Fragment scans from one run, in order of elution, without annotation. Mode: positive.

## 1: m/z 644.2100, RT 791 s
595.0812,100.0;
357.0404,31.4;
373.1166,26.8;
371.0994,21.4;
372.0384,18.8;
355.0949,18.4;
608.8617,17.8;
594.1407,15.4;
447.0972,12.9;
356.1243,11.4;
626.6078,10.0;
223.0631,9.9;
445.0948,7.9;
431.0473,5.2;
446.1168,5.1;
627.5274,5.1;
579.0313,4.1

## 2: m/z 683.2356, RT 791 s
665.3741,100.0;
597.9873,85.8;
627.3714,67.1;
625.4636,40.3;
666.4840,35.0;
674.2264,27.4;
623.4388,24.7;
558.4501,22.8;
547.2404,22.5;
357.1526,19.3;
607.2477,18.0;
301.0668,16.2;
599.1421,14.3;
397.2968,14.0;
648.5678,13.9;
609.2814,13.8;
589.5501,13.5;
619.3904,13.1;
371.2656,13.0;
349.1364,12.9;
311.2163,12.2;
580.8561,12.0;
651.3381,12.0;
622.3545,11.5;
351.2455,11.1;
327.1010,10.4;
271.1452,10.1;
513.7812,10.1

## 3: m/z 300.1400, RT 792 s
283.1140,100.0;
282.1798,86.0;
240.1845,55.6;
126.1144,45.8;
205.1076,29.3;
265.1068,23.6;
122.9198,21.0;
258.0431,20.6;
112.9728,17.6;
241.1191,16.0;
193.1223,15.9;
192.0926,15.3;
230.1562,15.0;
242.0711,14.8;
186.1023,14.8;
258.9218,14.4;
184.1899,13.5;
164.0347,12.6;
268.0471,12.2;
179.0470,12.1;
207.0072,11.1;
287.7819,9.8;
137.0724,9.7;
211.0604,9.0;
273.1284,9.0;
83.0521,8.9;
139.0332,8.1;
272.2618,7.7

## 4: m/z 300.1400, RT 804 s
283.1824,100.0;
282.1959,79.2;
240.1748,17.4;
264.1261,10.4;
254.2130,9.6;
200.2498,8.6;
138.1183,7.9;
258.1349,6.7;
242.8687,5.5;
230.1426,5.2;
123.0124,5.0;
176.1744,4.8;
238.8544,4.7;
136.9658,4.4;
168.1152,4.1

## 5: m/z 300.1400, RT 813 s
300.1399,100.0;
283.2043,45.4;
282.1573,44.4;
265.1238,19.0;
264.2400,16.7;
240.1447,12.4;
168.0932,9.9;
205.1358,9.4;
245.2334,5.9;
140.0971,5.2;
210.0459,3.9;
255.2356,3.8;
242.1289,3.5;
163.8651,3.3;
112.1045,3.3;
266.1241,2.9;
224.0391,2.6;
199.0226,2.5;
241.1120,2.5;
106.0383,2.3;
195.0459,2.2;
186.1685,2.2;
128.1096,2.1;
183.1159,2.1;
272.1122,2.0;
148.0505,1.8

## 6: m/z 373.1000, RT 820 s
357.0672,100.0;
287.0065,77.7;
268.9960,41.5;
285.0102,14.5;
286.0109,11.4;
266.9989,9.6;
267.9987,6.7;
283.0471,6.6;
301.0617,4.9

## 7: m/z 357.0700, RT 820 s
357.0674,100.0;
287.0066,50.4;
268.9958,26.8;
286.0096,18.5;
285.0096,15.8;
266.9988,9.5;
267.9991,8.7;
341.0375,2.1

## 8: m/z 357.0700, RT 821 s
268.9568,100.0;
286.9362,33.9;
266.9995,28.5;
267.9484,17.9;
340.9771,14.8;
270.7034,10.4;
286.1099,8.8;
339.2438,7.4;
285.1298,7.0;
283.2169,7.0;
311.3490,5.7;
265.1815,4.8

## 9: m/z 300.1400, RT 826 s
283.1550,100.0;
282.1669,97.5;
265.0889,21.5;
240.2642,11.8;
212.1697,11.1;
114.0089,9.0;
238.2444,6.6;
255.1636,6.4;
168.0361,5.9;
241.8998,5.5;
97.0720,5.4;
201.0362,4.8;
198.9960,4.8;
272.1707,4.6;
127.0024,4.2;
170.0798,4.1;
111.9874,4.0

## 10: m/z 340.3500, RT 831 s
323.2647,100.0;
305.2504,46.8;
322.3692,11.3;
304.2810,6.9;
303.2340,4.8

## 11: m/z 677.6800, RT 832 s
184.0731,100.0;
185.0768,15.3;
328.8341,12.5;
357.1472,7.3;
343.1305,6.3

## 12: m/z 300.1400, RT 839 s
283.2914,100.0;
282.3459,65.3;
257.9835,23.3;
200.0903,16.1;
193.2398,11.0;
265.1848,10.0;
239.1148,9.1;
167.8732,7.9;
266.0228,6.9;
153.1781,6.3;
298.0020,6.0;
122.9329,5.4;
226.2229,5.1;
136.9920,4.9;
237.2506,4.6;
241.2865,4.6;
264.3298,4.5;
138.0635,4.4

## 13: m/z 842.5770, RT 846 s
757.0790,100.0;
624.2115,29.1;
679.8297,23.6;
806.3333,22.0;
782.5505,18.3;
684.5930,16.9;
706.6916,16.3;
532.2486,12.2;
824.7156,10.9;
355.2576,9.0;
391.2988,8.4;
796.4269,8.1;
815.7298,5.0;
236.9018,4.7;
735.3052,4.3

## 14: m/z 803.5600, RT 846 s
219.1742,100.0;
220.1776,73.6;
221.1807,15.3;
184.0729,7.3

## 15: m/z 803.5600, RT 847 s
219.0851,100.0;
220.0734,77.9;
786.4213,31.4;
221.0777,17.6;
785.7089,13.4;
730.4689,6.8;
203.0354,6.1;
204.0546,4.7;
729.6996,4.0

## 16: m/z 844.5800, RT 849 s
264.2516,100.0;
785.4316,93.5;
502.4697,89.6;
826.7585,86.4;
788.5047,68.1;
844.5816,64.4;
520.4293,55.5;
307.3297,36.8;
784.5192,35.8;
759.6979,33.6;
626.1562,31.4;
786.6376,29.8;
623.3882,26.0;
825.7962,23.3;
827.6294,21.8;
283.0415,21.0;
682.5625,19.5;
184.0446,19.5;
751.3472,18.4;
444.1929,18.2;
401.1810,14.4;
770.3256,13.1;
564.3642,13.0;
562.5352,11.5;
600.6260,10.4;
590.5056,10.0;
369.0971,9.9;
411.3326,9.9

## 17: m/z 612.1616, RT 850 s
355.0698,100.0;
223.0637,71.8;
281.0510,71.5;
299.0616,40.7;
225.0427,18.0;
149.0961,14.1;
285.0090,9.9;
207.0332,7.2;
553.3569,6.3;
415.3897,4.7;
357.1468,4.3;
357.0645,4.3

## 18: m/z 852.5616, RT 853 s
767.4367,100.0;
793.3429,90.4;
834.6341,54.8;
794.3068,50.6;
708.7027,24.3;
682.0305,20.8;
534.4318,19.8;
716.0612,19.1;
768.1605,18.9;
789.5648,18.4;
814.2629,16.6;
717.2906,16.1;
493.3115,15.7;
791.5314,15.1;
657.2205,14.5;
737.4173,14.4;
665.0673,13.4;
835.4946,13.3;
321.1500,13.1;
750.5286,12.9;
719.4241,12.2;
522.4120,11.8;
465.2716,11.8;
223.0653,11.8;
733.4177,11.2;
817.6248,11.0;
709.6952,10.7;
550.2299,10.3

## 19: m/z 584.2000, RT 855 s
535.0037,100.0;
237.0170,20.1;
239.0108,13.9;
238.0138,7.1;
373.0462,4.5

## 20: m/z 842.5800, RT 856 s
757.6830,100.0;
842.5764,65.8;
757.0497,37.5;
824.6902,20.6;
774.3238,17.7;
783.2159,16.5;
469.0922,15.0;
639.1864,13.1;
785.0669,10.8;
656.2566,10.5;
697.4485,9.4;
796.4650,8.8;
688.4029,7.9;
738.2801,7.3;
768.3616,7.3;
753.5945,6.7;
522.5180,5.7;
608.3414,4.7;
229.1075,4.3;
707.1724,4.0;
825.3098,4.0

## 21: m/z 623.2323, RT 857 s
567.3306,100.0;
313.2942,19.3;
511.3305,18.8;
605.5321,14.4;
337.2301,14.3;
239.1330,8.5;
604.5640,7.7;
565.2820,7.0;
225.1912,6.9;
343.2100,5.8;
615.2957,5.5;
614.1511,5.5;
223.2817,5.3;
538.0694,5.2;
606.6069,5.0;
561.8903,4.8;
539.4067,4.8;
173.1108,4.6;
611.6709,4.6;
339.2399,4.6;
589.5889,4.5;
534.9280,4.4;
508.1732,4.4;
145.1068,4.1;
175.1726,4.0

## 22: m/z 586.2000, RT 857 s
239.0757,100.0;
237.0792,67.7;
238.0795,43.5;
240.0768,21.2;
241.0721,16.4;
313.0950,8.5

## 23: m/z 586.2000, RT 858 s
537.1079,100.0;
239.0590,16.6;
536.2023,13.8;
237.0614,8.4;
238.0459,7.0;
240.0453,5.1

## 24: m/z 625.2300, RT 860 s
607.3598,100.0;
420.3650,62.7;
540.1926,61.0;
387.2395,49.7;
606.3680,47.2;
616.2431,46.9;
525.0896,41.5;
527.5583,35.0;
608.5692,34.7;
539.1438,34.4;
183.0755,33.4;
551.3867,33.1;
405.3209,31.7;
197.1537,28.7;
386.3386,28.6;
411.4382,28.3;
272.1775,27.1;
505.3454,27.0;
497.2483,24.1;
341.2681,23.4;
565.3448,22.9;
371.3345,22.3;
588.6793,21.6;
164.2050,19.8;
221.2633,18.5;
541.1346,18.0;
607.9667,17.7;
474.3245,17.3

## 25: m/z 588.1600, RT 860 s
539.0585,100.0;
538.3467,16.0;
238.9955,13.6;
241.0114,10.8;
240.0203,6.9;
537.2700,5.2;
237.0076,4.5

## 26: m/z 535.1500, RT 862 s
237.0791,100.0;
239.0757,55.3;
313.0951,38.6;
311.0978,33.4;
238.0796,30.4;
163.0605,15.5;
312.0988,14.5;
225.0426,12.4;
221.0834,9.2;
361.0222,8.1;
227.0415,6.4;
165.0573,6.0;
223.0825,5.4;
241.0396,5.3;
149.0449,4.7;
343.0118,4.3

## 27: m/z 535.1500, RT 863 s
237.1010,100.0;
239.0861,69.5;
238.0836,40.4;
313.1211,24.5;
311.1174,14.8;
312.1104,6.0;
517.3666,5.2;
526.9861,4.1

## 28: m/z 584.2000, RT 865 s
237.0791,100.0;
239.0755,52.0;
238.0795,29.5;
313.0955,6.1;
311.0974,5.6

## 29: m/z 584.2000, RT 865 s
535.0873,100.0;
237.0703,21.1;
239.0350,14.2;
238.0677,8.0;
533.8522,6.6;
373.1171,5.5

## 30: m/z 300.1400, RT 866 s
283.1875,100.0;
282.1651,66.4;
254.2141,37.4;
95.1169,24.0;
265.1483,22.8;
184.2219,18.6;
264.2104,17.8;
240.1296,16.1;
255.2794,15.9;
291.1768,13.9;
160.1764,12.2;
158.9786,10.0;
218.0372,10.0;
226.2822,9.8;
73.9422,8.4;
212.1410,8.3;
183.1567,8.3;
121.9922,8.0;
244.0992,7.8;
168.0583,7.5;
241.1770,7.0;
245.1276,6.4;
70.0797,6.1;
191.9858,5.6;
209.0486,5.6;
123.9603,5.3;
253.1945,5.2;
155.1661,5.0

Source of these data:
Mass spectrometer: LTQ Velos ETD
Run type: pooled QC
Method: LC-MS/MS lipidomics, positive mode
Project: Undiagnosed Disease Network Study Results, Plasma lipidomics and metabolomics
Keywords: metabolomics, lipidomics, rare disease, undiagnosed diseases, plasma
